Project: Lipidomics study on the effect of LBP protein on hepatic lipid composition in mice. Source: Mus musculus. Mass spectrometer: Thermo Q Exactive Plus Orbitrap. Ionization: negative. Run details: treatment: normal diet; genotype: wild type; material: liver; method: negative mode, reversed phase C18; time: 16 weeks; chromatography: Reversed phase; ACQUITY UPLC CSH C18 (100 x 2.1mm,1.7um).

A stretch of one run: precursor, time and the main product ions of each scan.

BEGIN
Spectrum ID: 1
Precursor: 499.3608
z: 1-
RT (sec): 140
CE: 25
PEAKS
[125.095] 100
[255.231] 82
[499.367] 51
[187.096] 50
[243.121] 41
[261.132] 40
[227.153] 34
[445.243] 11
[312.111] 10
END

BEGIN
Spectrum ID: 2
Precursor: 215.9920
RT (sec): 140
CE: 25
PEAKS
[215.991] 100
[144.007] 2
[104.033] 1
END

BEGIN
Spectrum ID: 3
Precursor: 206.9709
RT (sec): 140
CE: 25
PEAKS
[162.981] 100
[206.971] 48
[118.991] 15
[161.044] 13
[139.000] 5
END

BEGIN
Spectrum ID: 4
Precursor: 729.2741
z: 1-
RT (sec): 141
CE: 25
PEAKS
[417.009] 100
[398.999] 24
[683.266] 20
[371.005] 14
[254.956] 12
[112.983] 9
[322.798] 8
[79.927] 8
END

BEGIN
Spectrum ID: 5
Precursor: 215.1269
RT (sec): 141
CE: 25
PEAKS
[215.008] 100
[214.959] 1
[215.057] 1
[215.126] 1
[215.047] 1
END

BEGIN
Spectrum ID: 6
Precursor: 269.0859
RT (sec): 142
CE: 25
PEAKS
[89.023] 100
END

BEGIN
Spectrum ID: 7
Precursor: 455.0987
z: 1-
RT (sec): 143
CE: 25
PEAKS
[112.984] 100
[318.906] 50
[188.947] 35
[168.067] 19
[319.049] 17
[329.129] 16
[192.866] 16
[104.084] 15
END

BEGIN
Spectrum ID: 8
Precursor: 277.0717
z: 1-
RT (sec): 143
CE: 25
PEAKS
[277.072] 100
[187.040] 17
[217.051] 8
[174.954] 7
[208.952] 7
[157.029] 6
[126.903] 6
[165.039] 4
[146.960] 3
[219.887] 3
END

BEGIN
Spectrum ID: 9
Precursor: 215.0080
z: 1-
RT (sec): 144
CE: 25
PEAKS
[215.008] 100
[215.057] 1
[215.126] 1
[215.047] 1
[214.960] 1
[214.969] 1
END

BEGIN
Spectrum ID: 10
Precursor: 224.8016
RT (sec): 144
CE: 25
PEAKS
[224.802] 100
[126.903] 6
[89.023] 2
[112.984] 1
[131.011] 1
[157.010] 1
[156.997] 1
END

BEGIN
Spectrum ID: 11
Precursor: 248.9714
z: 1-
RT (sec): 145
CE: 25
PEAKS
[248.971] 100
[112.984] 26
[180.910] 19
[142.991] 1
[203.014] 1
END

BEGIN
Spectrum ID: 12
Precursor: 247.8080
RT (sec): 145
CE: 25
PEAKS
[247.808] 100
[202.002] 6
[197.225] 4
[159.900] 4
[122.122] 3
[180.065] 3
[174.083] 3
END

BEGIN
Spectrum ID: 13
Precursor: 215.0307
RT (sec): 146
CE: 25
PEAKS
[215.008] 100
[215.126] 1
[214.959] 1
[215.057] 1
[215.047] 1
END

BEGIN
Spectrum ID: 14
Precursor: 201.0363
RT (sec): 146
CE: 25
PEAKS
[89.023] 100
[201.037] 10
[139.111] 10
[183.101] 6
END

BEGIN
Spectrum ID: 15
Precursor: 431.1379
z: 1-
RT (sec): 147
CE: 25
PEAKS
[89.023] 100
[161.043] 57
[221.065] 33
[294.886] 32
[101.023] 19
[179.053] 18
[170.871] 17
[164.925] 17
[158.977] 16
[188.998] 15
END

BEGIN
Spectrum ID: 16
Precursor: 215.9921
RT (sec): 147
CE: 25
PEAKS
[215.992] 100
[144.007] 2
[104.033] 1
END

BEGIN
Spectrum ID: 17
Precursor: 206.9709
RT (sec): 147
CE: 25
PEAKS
[162.981] 100
[206.971] 46
[161.044] 18
[118.991] 16
[139.000] 4
END

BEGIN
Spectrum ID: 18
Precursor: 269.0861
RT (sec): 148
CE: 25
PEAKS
[89.023] 100
END

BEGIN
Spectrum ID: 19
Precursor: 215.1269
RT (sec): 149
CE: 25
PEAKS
[215.008] 100
[214.958] 1
[215.126] 1
[215.047] 1
[215.056] 1
END

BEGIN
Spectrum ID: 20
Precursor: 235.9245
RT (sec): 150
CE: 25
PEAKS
[168.026] 100
[103.919] 55
[124.006] 34
[217.930] 14
[190.927] 13
[123.945] 12
[151.025] 9
[177.374] 9
[104.926] 8
[96.467] 8
END

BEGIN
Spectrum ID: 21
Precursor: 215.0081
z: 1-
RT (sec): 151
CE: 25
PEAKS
[215.008] 100
[215.057] 1
[215.047] 1
[215.126] 1
[214.944] 1
END

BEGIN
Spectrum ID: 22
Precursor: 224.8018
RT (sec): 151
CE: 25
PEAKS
[224.802] 100
[126.903] 5
[89.023] 3
[157.010] 2
[131.011] 1
[112.984] 1
[156.997] 1
END

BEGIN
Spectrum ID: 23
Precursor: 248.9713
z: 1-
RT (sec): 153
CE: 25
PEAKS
[248.971] 100
[112.984] 32
[180.910] 20
[198.922] 2
[136.908] 1
[203.012] 1
END

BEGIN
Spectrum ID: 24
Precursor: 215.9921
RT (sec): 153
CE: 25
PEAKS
[215.991] 100
[144.007] 2
[104.034] 1
END

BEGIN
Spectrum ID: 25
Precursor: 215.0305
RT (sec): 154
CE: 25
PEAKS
[215.008] 100
[215.056] 1
[215.047] 1
[214.958] 1
[215.125] 1
END

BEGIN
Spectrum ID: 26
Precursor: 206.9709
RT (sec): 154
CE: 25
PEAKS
[162.981] 100
[206.971] 44
[161.044] 15
[118.991] 14
END

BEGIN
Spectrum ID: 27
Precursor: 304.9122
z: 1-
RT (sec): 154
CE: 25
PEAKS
[174.954] 100
[146.959] 21
[304.912] 3
[208.968] 3
END

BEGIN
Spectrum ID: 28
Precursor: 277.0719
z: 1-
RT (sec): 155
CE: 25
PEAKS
[277.072] 100
[187.039] 21
[174.954] 19
[208.952] 16
[157.030] 13
[217.050] 12
[126.904] 9
[165.039] 7
[146.960] 6
[75.968] 5
END

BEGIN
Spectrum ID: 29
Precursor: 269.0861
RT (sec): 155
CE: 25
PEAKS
[89.023] 100
[200.971] 4
[200.952] 4
END

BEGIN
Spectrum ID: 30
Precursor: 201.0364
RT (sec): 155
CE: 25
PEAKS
[89.023] 100
[139.111] 14
[201.037] 10
[183.101] 6
[157.085] 4
END

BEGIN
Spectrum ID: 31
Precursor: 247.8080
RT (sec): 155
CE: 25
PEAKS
[247.808] 100
[202.002] 3
[228.921] 2
END

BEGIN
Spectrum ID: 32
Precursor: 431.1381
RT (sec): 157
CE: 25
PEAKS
[89.023] 100
[161.044] 71
[294.887] 65
[174.954] 32
[136.911] 30
[278.911] 29
[144.886] 28
[197.225] 28
[113.023] 27
[162.191] 26
END

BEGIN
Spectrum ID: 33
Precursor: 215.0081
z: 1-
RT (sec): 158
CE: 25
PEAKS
[215.008] 100
[214.958] 1
END

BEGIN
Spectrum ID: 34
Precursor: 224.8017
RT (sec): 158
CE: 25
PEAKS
[224.802] 100
[126.903] 7
[89.023] 3
[157.010] 2
[112.984] 2
[131.011] 1
[156.997] 1
[168.056] 1
END

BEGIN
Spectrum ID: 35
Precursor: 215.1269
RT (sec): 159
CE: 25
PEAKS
[215.008] 100
[215.126] 1
[214.958] 1
[215.056] 1
[215.047] 1
END

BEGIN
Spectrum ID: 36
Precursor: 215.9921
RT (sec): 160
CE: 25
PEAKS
[215.992] 100
[144.007] 2
[172.002] 1
END

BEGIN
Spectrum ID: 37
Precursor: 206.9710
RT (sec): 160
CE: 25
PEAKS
[162.981] 100
[206.971] 55
[118.991] 16
[161.044] 16
END

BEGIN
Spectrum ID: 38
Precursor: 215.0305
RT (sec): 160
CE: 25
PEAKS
[215.008] 100
[215.057] 1
[215.126] 1
[215.047] 1
[214.959] 1
END

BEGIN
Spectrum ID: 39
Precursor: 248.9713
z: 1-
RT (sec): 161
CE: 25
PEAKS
[248.971] 100
[112.984] 31
[180.910] 22
[198.921] 2
[203.012] 1
[142.991] 1
[136.908] 1
[220.901] 1
END

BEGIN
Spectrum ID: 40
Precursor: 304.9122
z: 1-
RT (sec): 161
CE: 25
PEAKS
[174.954] 100
[146.959] 17
[304.912] 4
END

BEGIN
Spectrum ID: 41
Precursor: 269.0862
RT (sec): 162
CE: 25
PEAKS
[89.023] 100
[200.952] 5
[132.978] 3
END

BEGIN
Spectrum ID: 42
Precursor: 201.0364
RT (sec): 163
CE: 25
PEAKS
[89.023] 100
[139.111] 18
[201.038] 12
[183.101] 10
[157.085] 6
[139.075] 4
END

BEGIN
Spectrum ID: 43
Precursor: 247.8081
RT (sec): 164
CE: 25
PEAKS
[247.808] 100
[230.254] 5
[201.999] 4
[197.214] 3
[100.139] 3
END

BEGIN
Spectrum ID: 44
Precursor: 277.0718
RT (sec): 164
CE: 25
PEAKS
[277.072] 100
[187.040] 19
[174.954] 13
[217.051] 11
[126.903] 11
[157.030] 9
[208.950] 8
[165.037] 5
END

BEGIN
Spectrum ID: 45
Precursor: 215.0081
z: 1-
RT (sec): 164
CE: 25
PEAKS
[215.008] 100
[214.959] 1
[215.126] 1
END

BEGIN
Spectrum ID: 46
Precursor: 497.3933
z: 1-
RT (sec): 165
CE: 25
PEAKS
[170.117] 100
[227.229] 46
[157.010] 44
[126.902] 29
[110.011] 19
[75.888] 18
END

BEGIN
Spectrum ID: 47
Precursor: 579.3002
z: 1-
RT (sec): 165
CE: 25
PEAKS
[126.903] 100
[254.751] 8
[370.885] 7
[470.171] 7
[87.900] 6
[112.888] 6
[98.084] 5
END

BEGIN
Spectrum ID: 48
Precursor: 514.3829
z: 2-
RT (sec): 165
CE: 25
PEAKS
[110.944] 100
[98.276] 85
[301.556] 82
[273.186] 78
[123.872] 77
[300.173] 76
[140.432] 71
[116.443] 70
END

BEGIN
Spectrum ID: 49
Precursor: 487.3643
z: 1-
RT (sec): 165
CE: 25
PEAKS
[227.972] 100
[144.897] 62
[268.138] 54
[307.290] 48
END

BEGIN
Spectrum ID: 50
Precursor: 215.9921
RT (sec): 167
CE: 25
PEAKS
[215.991] 100
[144.007] 2
END

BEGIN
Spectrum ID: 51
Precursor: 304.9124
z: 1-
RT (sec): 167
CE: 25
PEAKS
[174.954] 100
[146.959] 17
[304.913] 4
[158.977] 3
END

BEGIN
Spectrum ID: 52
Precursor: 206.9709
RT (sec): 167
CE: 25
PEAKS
[162.981] 100
[206.971] 47
[118.991] 15
[161.044] 11
[139.000] 4
END

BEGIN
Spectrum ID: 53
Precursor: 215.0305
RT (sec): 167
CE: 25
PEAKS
[215.008] 100
[214.959] 1
[215.047] 1
[215.056] 1
[215.126] 1
END

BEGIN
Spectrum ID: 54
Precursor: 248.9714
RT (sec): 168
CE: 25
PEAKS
[248.971] 100
[112.984] 40
[180.910] 27
[136.908] 2
[203.013] 1
END

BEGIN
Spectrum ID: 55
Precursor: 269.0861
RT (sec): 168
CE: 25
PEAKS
[89.023] 100
[132.978] 6
[200.970] 4
[225.220] 4
[200.952] 4
END

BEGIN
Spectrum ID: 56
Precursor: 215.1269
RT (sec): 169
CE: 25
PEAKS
[215.008] 100
[215.056] 1
[215.047] 1
[215.126] 1
[214.958] 1
END

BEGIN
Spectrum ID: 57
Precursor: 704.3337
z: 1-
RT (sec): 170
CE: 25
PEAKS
[112.984] 100
[180.971] 6
[110.939] 4
[301.059] 3
[202.789] 3
END

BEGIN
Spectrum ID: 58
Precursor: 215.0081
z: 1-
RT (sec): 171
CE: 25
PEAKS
[215.008] 100
[215.057] 1
[215.126] 1
[215.047] 1
END

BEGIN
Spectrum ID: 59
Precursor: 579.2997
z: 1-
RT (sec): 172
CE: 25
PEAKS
[126.903] 100
[267.142] 14
[527.661] 13
[161.046] 11
[114.902] 11
[113.056] 11
[115.078] 10
END

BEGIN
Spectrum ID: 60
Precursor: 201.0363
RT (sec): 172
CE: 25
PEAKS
[89.023] 100
[139.111] 13
[201.037] 10
[183.100] 8
[157.085] 4
END

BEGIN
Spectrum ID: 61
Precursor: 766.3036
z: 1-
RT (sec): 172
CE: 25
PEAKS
[174.954] 100
[242.942] 11
[146.959] 8
[693.404] 5
[132.995] 4
[346.384] 4
[641.583] 4
[182.907] 4
[420.371] 4
[113.085] 3
END

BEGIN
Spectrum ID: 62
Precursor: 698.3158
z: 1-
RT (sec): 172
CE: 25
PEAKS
[174.954] 100
[146.959] 26
[658.466] 4
[487.152] 3
[447.196] 3
END

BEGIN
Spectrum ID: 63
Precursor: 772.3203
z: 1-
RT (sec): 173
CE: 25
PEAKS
[112.984] 100
[180.971] 13
[248.897] 7
[248.958] 5
[230.239] 5
[91.968] 5
[714.103] 5
[434.703] 4
[398.488] 4
END

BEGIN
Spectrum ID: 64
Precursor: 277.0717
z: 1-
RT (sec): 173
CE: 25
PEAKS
[277.072] 100
[187.040] 24
[157.030] 14
[217.051] 11
[174.954] 9
[208.952] 9
[227.145] 6
[126.903] 6
[165.039] 5
END

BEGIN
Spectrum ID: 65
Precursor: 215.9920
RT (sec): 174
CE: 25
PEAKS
[215.992] 100
[144.007] 3
END

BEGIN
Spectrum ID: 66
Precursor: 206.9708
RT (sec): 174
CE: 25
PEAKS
[162.981] 100
[206.971] 47
[118.991] 15
[161.044] 12
[121.028] 3
[139.000] 3
END

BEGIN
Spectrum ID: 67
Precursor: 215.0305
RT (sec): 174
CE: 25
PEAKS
[215.008] 100
[215.057] 1
[215.126] 1
[215.047] 1
[214.958] 1
END

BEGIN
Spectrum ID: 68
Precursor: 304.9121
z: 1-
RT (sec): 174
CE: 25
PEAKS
[174.954] 100
[146.959] 17
[304.912] 4
END

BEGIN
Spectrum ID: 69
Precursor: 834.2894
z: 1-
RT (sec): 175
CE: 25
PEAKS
[174.954] 100
[242.942] 39
[112.984] 8
[646.680] 7
END

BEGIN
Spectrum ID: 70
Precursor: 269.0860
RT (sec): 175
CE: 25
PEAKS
[89.023] 100
[200.952] 4
END

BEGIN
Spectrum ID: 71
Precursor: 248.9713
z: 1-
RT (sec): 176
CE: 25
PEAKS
[248.971] 100
[112.984] 39
[180.910] 25
[136.908] 2
[198.922] 1
END

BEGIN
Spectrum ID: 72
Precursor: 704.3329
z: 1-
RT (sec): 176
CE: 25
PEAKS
[112.984] 100
[180.971] 8
END

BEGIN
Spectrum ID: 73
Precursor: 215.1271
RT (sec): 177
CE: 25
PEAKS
[215.008] 100
[214.959] 1
[215.057] 1
[215.126] 1
[215.047] 1
END

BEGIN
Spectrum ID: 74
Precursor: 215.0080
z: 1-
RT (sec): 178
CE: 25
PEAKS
[215.008] 100
[214.959] 1
[215.057] 1
[215.127] 1
END

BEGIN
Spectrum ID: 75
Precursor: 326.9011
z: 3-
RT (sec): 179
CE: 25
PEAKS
[146.937] 100
[190.926] 94
[174.955] 24
[102.947] 18
[283.240] 12
[706.859] 9
[158.977] 8
[98.270] 8
[301.531] 7
[780.265] 7
END

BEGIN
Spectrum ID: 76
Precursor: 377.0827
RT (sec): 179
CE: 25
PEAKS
[377.081] 100
[265.145] 58
[168.046] 56
[157.009] 52
[309.869] 48
END

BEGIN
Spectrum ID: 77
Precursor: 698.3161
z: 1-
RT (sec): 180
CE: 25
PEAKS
[174.954] 100
[146.959] 32
[227.179] 14
[80.868] 5
END

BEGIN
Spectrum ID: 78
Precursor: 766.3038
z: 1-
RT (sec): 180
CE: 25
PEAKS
[174.954] 100
[146.959] 9
[242.944] 8
[409.049] 7
[300.234] 7
[148.983] 6
[227.074] 6
END

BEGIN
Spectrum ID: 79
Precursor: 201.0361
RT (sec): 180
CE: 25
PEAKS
[89.023] 100
[139.111] 20
[183.101] 11
[201.038] 10
[157.085] 5
[112.938] 4
[139.075] 3
END

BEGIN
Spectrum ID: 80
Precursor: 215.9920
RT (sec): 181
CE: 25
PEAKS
[215.992] 100
[144.007] 3
END

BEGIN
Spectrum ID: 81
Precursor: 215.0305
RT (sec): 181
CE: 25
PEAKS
[215.008] 100
[214.958] 1
[215.047] 1
[215.056] 1
[215.126] 1
END

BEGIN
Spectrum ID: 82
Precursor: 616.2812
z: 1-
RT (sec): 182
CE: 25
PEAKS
[480.307] 100
[283.262] 45
[548.287] 21
[196.036] 7
[480.228] 4
[112.984] 4
[456.692] 3
END

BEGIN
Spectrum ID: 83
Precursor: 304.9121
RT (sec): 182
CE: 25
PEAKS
[174.954] 100
[146.959] 17
[304.912] 4
[158.976] 3
END

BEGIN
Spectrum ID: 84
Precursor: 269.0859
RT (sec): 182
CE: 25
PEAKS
[89.023] 100
[200.952] 7
[132.978] 5
[225.219] 5
[101.023] 4
END

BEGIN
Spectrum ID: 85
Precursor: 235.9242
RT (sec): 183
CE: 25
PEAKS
[103.918] 100
[168.026] 46
[190.926] 29
[124.005] 28
[146.937] 25
[87.924] 24
[123.945] 15
[151.024] 9
[98.269] 8
[106.941] 8
END

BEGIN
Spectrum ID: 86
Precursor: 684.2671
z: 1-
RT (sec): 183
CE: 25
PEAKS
[480.307] 100
[283.262] 56
[548.287] 19
[112.984] 18
[196.036] 8
[581.612] 6
END

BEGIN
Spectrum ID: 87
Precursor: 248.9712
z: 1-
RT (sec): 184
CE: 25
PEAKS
[248.971] 100
[112.984] 30
[180.910] 21
[198.920] 1
[136.907] 1
END

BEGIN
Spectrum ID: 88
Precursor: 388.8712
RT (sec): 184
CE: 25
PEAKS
[174.954] 100
[98.265] 12
[276.895] 11
[150.426] 9
[283.977] 9
[208.721] 8
[204.620] 8
[151.406] 8
[85.601] 8
[138.648] 7
END

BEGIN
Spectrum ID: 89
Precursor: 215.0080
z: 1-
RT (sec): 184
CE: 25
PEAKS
[215.008] 100
[215.057] 1
[215.047] 1
[215.126] 1
[214.959] 1
END

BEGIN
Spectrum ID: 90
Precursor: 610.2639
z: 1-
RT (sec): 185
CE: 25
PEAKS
[564.257] 100
[297.999] 47
[279.989] 14
[518.257] 12
[196.036] 9
[403.190] 7
[164.926] 6
[262.240] 5
[426.727] 5
[168.048] 5
END

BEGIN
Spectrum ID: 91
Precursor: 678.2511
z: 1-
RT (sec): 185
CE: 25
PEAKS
[564.260] 100
[325.994] 26
[413.218] 16
[632.243] 15
[227.908] 13
[297.998] 12
[304.934] 9
[365.985] 8
[236.945] 6
[494.733] 5
END

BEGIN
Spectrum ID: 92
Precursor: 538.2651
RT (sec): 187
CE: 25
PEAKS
[480.307] 100
[283.263] 94
[538.260] 47
[196.036] 13
[247.885] 9
[269.896] 8
[85.057] 7
END

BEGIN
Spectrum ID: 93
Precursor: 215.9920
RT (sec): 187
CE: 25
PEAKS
[215.992] 100
[144.007] 2
END

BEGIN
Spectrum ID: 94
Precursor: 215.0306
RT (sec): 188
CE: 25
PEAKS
[215.008] 100
[215.057] 1
[215.126] 1
[215.047] 1
END

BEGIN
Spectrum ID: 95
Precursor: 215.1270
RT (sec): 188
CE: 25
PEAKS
[215.008] 100
[215.057] 1
[215.047] 1
[215.127] 1
[214.959] 1
[214.969] 1
END

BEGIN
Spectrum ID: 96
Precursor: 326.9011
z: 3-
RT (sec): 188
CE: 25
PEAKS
[146.937] 100
[190.926] 100
[174.955] 23
[102.947] 14
[282.851] 8
[232.417] 8
[955.608] 6
[190.947] 6
[417.519] 6
[792.146] 6
END

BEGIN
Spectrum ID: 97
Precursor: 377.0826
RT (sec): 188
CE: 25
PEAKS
[377.085] 100
[161.044] 87
[174.955] 78
[139.000] 67
[202.925] 64
[240.924] 58
[231.233] 52
[227.147] 50
END

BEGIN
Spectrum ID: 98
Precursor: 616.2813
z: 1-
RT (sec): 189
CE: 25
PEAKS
[480.305] 100
[283.263] 59
[548.287] 25
[196.036] 12
[532.384] 10
END

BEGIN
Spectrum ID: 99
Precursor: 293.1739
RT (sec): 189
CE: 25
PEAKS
[236.103] 100
[221.153] 80
[293.176] 58
[89.023] 46
[157.010] 45
[220.145] 23
[156.997] 19
[230.948] 9
[224.936] 9
END

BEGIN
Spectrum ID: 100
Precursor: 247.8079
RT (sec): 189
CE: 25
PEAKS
[247.808] 100
[133.095] 3
[236.162] 3
[144.903] 2
[203.978] 2
END

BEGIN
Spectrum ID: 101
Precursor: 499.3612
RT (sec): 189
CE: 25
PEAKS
[125.095] 100
[255.232] 84
[187.096] 62
[499.365] 54
[261.132] 47
[243.122] 42
[294.884] 32
[227.224] 22
[227.250] 17
[174.954] 14
END

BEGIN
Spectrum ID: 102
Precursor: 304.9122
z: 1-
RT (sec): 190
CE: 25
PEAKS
[174.954] 100
[146.959] 18
[304.914] 4
[158.977] 4
END

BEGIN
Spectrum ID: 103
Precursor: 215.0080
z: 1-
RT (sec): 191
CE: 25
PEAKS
[215.008] 100
[215.057] 1
[215.126] 1
[215.047] 1
[214.969] 1
[214.960] 1
END

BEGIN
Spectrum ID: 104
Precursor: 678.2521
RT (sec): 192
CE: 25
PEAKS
[564.258] 100
[325.993] 20
[112.984] 17
[278.982] 15
[110.936] 15
[272.069] 14
[346.674] 13
END

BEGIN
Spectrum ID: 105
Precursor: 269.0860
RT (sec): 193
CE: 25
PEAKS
[89.023] 100
[200.953] 17
[132.978] 14
[230.053] 12
[168.027] 8
[225.220] 7
END

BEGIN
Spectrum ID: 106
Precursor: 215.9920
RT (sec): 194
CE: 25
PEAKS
[215.992] 100
[144.007] 2
END

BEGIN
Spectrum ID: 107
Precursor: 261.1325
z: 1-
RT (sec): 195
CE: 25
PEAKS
[187.096] 100
[261.133] 51
[125.095] 41
[214.924] 10
[126.903] 7
[214.995] 5
[126.913] 5
[162.914] 4
[129.959] 4
[91.905] 4
END

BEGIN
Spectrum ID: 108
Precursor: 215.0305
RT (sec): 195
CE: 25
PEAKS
[215.008] 100
[214.958] 1
[215.127] 1
[215.047] 1
[215.056] 1
END

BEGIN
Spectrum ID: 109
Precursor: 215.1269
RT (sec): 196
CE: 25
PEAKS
[215.008] 100
[214.959] 1
[215.125] 1
[215.056] 1
[215.047] 1
END

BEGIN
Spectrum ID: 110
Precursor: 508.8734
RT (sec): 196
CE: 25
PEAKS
[283.262] 100
[304.911] 65
[174.954] 26
[224.066] 8
[144.891] 4
[174.176] 4
[75.913] 4
[110.030] 3
[347.973] 3
END

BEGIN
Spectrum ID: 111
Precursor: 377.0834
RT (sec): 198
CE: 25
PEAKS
[240.926] 100
[161.044] 69
[377.081] 67
[265.146] 53
[174.955] 53
[142.861] 45
[168.040] 44
[312.334] 44
[157.010] 43
END

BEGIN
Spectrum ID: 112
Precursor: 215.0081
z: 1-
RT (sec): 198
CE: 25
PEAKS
[215.008] 100
[215.126] 1
[215.057] 1
[214.960] 1
[214.969] 1
[215.047] 1
END

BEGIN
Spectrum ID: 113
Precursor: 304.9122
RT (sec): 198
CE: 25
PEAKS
[174.954] 100
[146.959] 20
[304.913] 4
END

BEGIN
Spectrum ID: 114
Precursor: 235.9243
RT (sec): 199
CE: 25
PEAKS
[168.026] 100
[103.918] 60
[146.937] 16
[87.924] 12
[190.926] 11
[123.945] 9
[124.005] 9
[197.965] 7
[202.643] 7
[90.623] 6
END

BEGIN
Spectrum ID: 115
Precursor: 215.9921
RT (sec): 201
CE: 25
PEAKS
[215.992] 100
[144.007] 2
END

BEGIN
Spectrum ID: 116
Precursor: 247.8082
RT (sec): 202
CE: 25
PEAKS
[247.808] 100
[110.937] 4
[180.063] 4
[91.029] 4
END

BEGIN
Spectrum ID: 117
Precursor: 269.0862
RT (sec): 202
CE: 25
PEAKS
[89.023] 100
[200.953] 21
[132.977] 20
[225.220] 15
[156.928] 7
[124.059] 6
[80.887] 6
END

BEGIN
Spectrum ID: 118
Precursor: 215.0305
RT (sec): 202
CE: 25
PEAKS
[215.008] 100
[215.057] 1
[215.125] 1
[215.047] 1
[214.959] 1
END
